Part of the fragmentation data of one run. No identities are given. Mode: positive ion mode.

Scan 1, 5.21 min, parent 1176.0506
Dominant (>50%): 843.001, 844.009, 952.006, 952.058, 1007.023, 1034.038, 1116.039. Major (20-50%): 432.982, 433.026, 514.987, 515.022, 597.016, 597.033, 679.005, 679.027, 761.005, 788.016, 788.043, 843.037, 843.062, 843.996, 844.054, 846.047, 848.022, 848.067, 870.015, 925.032, 926.028, 930.047, 952.110, 1008.027, 1008.062, 1012.064, 1012.091, 1033.984, 1034.078.

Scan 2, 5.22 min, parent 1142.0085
Dominant (>50%): 515.006, 843.013, 1112.985. Major (20-50%): 432.994, 597.006, 679.016, 761.005, 925.044, 948.973, 1007.010, 1030.994. Minor (5-20%): 268.994, 351.004, 702.977, 866.992, 1089.047. Trace (<5%): 762.025, 784.961, 844.021, 1031.996, 1113.951, 1113.979.

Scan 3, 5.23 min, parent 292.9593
Dominant (>50%): 128.955. Trace (<5%): 84.963.

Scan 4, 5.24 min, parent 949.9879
Dominant (>50%): 621.976, 703.972, 785.982. Major (20-50%): 620.974, 702.955, 702.981, 784.958, 867.969. Minor (5-20%): 186.995, 268.989, 269.010, 270.009, 292.958, 374.949, 433.006, 456.961, 457.956, 457.992, 514.997, 538.954, 539.019, 539.939, 539.962, 622.039, 703.022, 785.033, 866.951, 866.988, 950.000. Trace (<5%): 104.985, 128.946, 293.971, 597.009, 786.072, 865.255, 924.994.

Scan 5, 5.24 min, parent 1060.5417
Dominant (>50%): 433.018, 515.007, 516.015, 679.023. Major (20-50%): 268.994, 515.996, 596.992, 597.037, 598.016, 680.049, 761.009, 761.052, 843.013, 843.042, 844.017, 867.001, 948.969, 949.995, 1030.990, 1031.979. Minor (5-20%): 350.991, 433.992, 597.992, 598.043, 598.061, 680.020, 703.011, 762.018, 785.005, 867.034, 867.961, 924.994, 926.049, 948.935, 949.948, 1008.076.

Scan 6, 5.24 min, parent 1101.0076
Dominant (>50%): 515.010, 679.020. Major (20-50%): 268.998, 433.015, 596.996, 597.020, 761.009, 761.060, 843.001, 925.006, 948.978, 1030.972. Minor (5-20%): 350.999, 351.015, 597.047, 598.016, 620.981, 762.014, 784.981, 866.968, 867.034, 867.986, 925.070, 1007.028, 1031.988, 1089.006, 1089.057. Trace (<5%): 186.997, 513.423, 513.442, 515.986, 516.002, 516.037, 680.023, 702.962, 761.095.

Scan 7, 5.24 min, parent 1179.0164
Dominant (>50%): 515.003, 843.034, 1007.055. Major (20-50%): 269.005, 432.985, 597.006, 679.009, 761.033, 925.062, 1007.108, 1089.015, 1089.099, 1171.021. Minor (5-20%): 350.999, 516.002, 530.984, 596.972, 597.047, 613.012, 680.027, 695.005, 762.041, 776.986, 777.013, 842.952, 843.099, 844.029, 858.976, 859.017, 1022.988, 1030.954, 1030.990, 1104.974, 1112.944, 1112.981, 1171.069.

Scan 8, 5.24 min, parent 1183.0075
Dominant (>50%): 514.991, 679.031, 843.017, 1112.995. Major (20-50%): 433.000, 596.999, 761.025, 761.052, 925.015, 948.995, 1007.050, 1030.999, 1089.048. Minor (5-20%): 186.989, 268.998, 350.996, 513.413, 516.028, 598.009, 678.965, 760.959, 762.010, 842.940, 843.976, 844.029, 866.976, 867.005, 925.096, 1008.005, 1088.987, 1089.094, 1112.892, 1114.060, 1170.996, 1171.025, 1171.064.

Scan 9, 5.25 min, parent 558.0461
Dominant (>50%): 148.029, 312.038. Major (20-50%): 104.994, 186.999, 230.047, 269.005. Minor (5-20%): 187.996, 188.017, 189.003, 269.993, 271.009, 432.991. Trace (<5%): 105.991, 230.060, 268.178, 271.996, 272.026, 273.000, 350.986, 353.003, 433.009, 433.977, 434.006, 434.997.

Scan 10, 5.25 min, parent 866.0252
Dominant (>50%): 269.003, 432.994, 433.015, 514.978, 515.000, 664.973. Major (20-50%): 315.007, 561.019, 582.978, 583.012, 596.992, 597.020, 665.021, 679.009, 679.053. Minor (5-20%): 186.997, 312.026, 350.980, 418.975, 432.977, 433.041, 478.983, 479.020, 500.967, 500.989, 515.996, 597.051, 620.960, 665.057, 678.987, 746.968, 747.037, 760.967, 768.973, 828.972, 842.973.

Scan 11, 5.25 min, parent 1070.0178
Dominant (>50%): 268.989, 433.006, 515.004. Major (20-50%): 597.006, 678.987, 761.036, 843.042, 1007.032, 1007.064. Minor (5-20%): 104.988, 186.991, 350.983, 350.999, 351.033, 433.986, 434.033, 515.980, 516.005, 598.016, 680.012, 680.987, 760.967, 761.990, 762.033, 784.958, 844.034, 867.005, 925.015, 925.049, 925.083, 948.978, 949.021, 1008.032, 1030.986, 1031.022, 1031.063.

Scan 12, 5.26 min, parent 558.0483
Dominant (>50%): 148.029, 312.053. Major (20-50%): 104.991, 186.989, 268.996, 270.009. Minor (5-20%): 105.992, 230.037, 270.023, 270.993, 271.014, 433.015. Trace (<5%): 150.993, 187.992, 188.985, 189.014, 230.009, 351.989, 435.026.

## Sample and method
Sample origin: Homo sapiens
MS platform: ABI Sciex 6600 TripleTOF
Study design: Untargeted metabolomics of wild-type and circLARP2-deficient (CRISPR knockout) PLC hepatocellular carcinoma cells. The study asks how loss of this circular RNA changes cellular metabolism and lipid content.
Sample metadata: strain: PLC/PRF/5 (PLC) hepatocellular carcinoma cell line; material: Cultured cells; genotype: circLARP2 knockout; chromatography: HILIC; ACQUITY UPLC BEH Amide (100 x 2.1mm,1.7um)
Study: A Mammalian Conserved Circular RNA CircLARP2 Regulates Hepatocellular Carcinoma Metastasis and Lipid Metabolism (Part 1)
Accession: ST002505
